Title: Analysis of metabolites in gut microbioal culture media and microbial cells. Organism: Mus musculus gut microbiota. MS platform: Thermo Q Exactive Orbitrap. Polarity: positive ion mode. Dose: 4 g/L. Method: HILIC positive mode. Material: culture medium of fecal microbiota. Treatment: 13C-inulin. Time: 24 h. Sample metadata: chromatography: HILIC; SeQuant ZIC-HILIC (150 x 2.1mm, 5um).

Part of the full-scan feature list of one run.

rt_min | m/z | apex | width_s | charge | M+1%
4.30 | 195.0761 | 4.4e6 | 7 | 1 | 11
4.30 | 199.0533 | 4.3e6 | 7 | - | -
4.30 | 279.1333 | 3.5e6 | 10 | 1 | 15
4.30 | 272.1599 | 3.0e6 | 10 | 1 | 20
4.30 | 129.1023 | 2.9e6 | 7 | - | -
4.30 | 160.0425 | 2.4e6 | 34 | - | -
4.30 | 144.1018 | 2.4e6 | 10 | - | -
4.30 | 202.0530 | 2.4e6 | 9 | - | -
4.30 | 130.0595 | 2.1e6 | 9 | - | -
4.30 | 128.0528 | 1.9e6 | 9 | - | -
4.30 | 162.0492 | 1.9e6 | 26 | - | -
4.30 | 330.0496 | 1.6e6 | 9 | - | -
4.30 | 276.1548 | 1.6e6 | 9 | - | -
4.30 | 475.2206 | 1.6e6 | 10 | - | -
4.30 | 246.1443 | 1.6e6 | 36 | - | -
4.30 | 217.0639 | 1.5e6 | 9 | - | -
4.30 | 260.1600 | 1.5e6 | 9 | - | -
4.30 | 456.2078 | 1.5e6 | 9 | 1 | 30
4.30 | 172.0966 | 1.4e6 | 10 | - | -
4.30 | 173.1283 | 1.4e6 | 30 | - | -
4.30 | 221.1040 | 1.3e6 | 9 | - | -
4.30 | 306.2017 | 1.3e6 | 9 | - | -
4.30 | 197.0919 | 1.3e6 | 10 | - | -
4.30 | 316.1496 | 1.1e6 | 9 | - | -
4.30 | 176.0478 | 1.1e6 | 14 | - | -
4.30 | 160.0967 | 1.1e6 | 19 | - | -
4.30 | 167.0562 | 1.1e6 | 9 | - | -
4.30 | 357.1758 | 1.1e6 | 10 | - | -
4.30 | 427.2193 | 1.0e6 | 9 | - | -
4.30 | 183.1126 | 1.0e6 | 7 | - | -
4.30 | 171.0221 | 1.0e6 | 9 | - | -
4.30 | 127.0494 | 1.0e6 | 9 | - | -
4.30 | 100.0219 | 9.8e5 | 7 | - | -
4.30 | 139.0501 | 9.8e5 | 7 | - | -
4.30 | 224.1142 | 8.9e5 | 23 | - | -
4.30 | 142.0862 | 8.7e5 | 10 | - | -
4.30 | 138.0549 | 8.7e5 | 10 | - | -
4.30 | 231.0795 | 8.7e5 | 10 | - | -
4.30 | 165.0593 | 8.7e5 | 7 | - | -
4.30 | 181.0967 | 8.6e5 | 17 | - | -
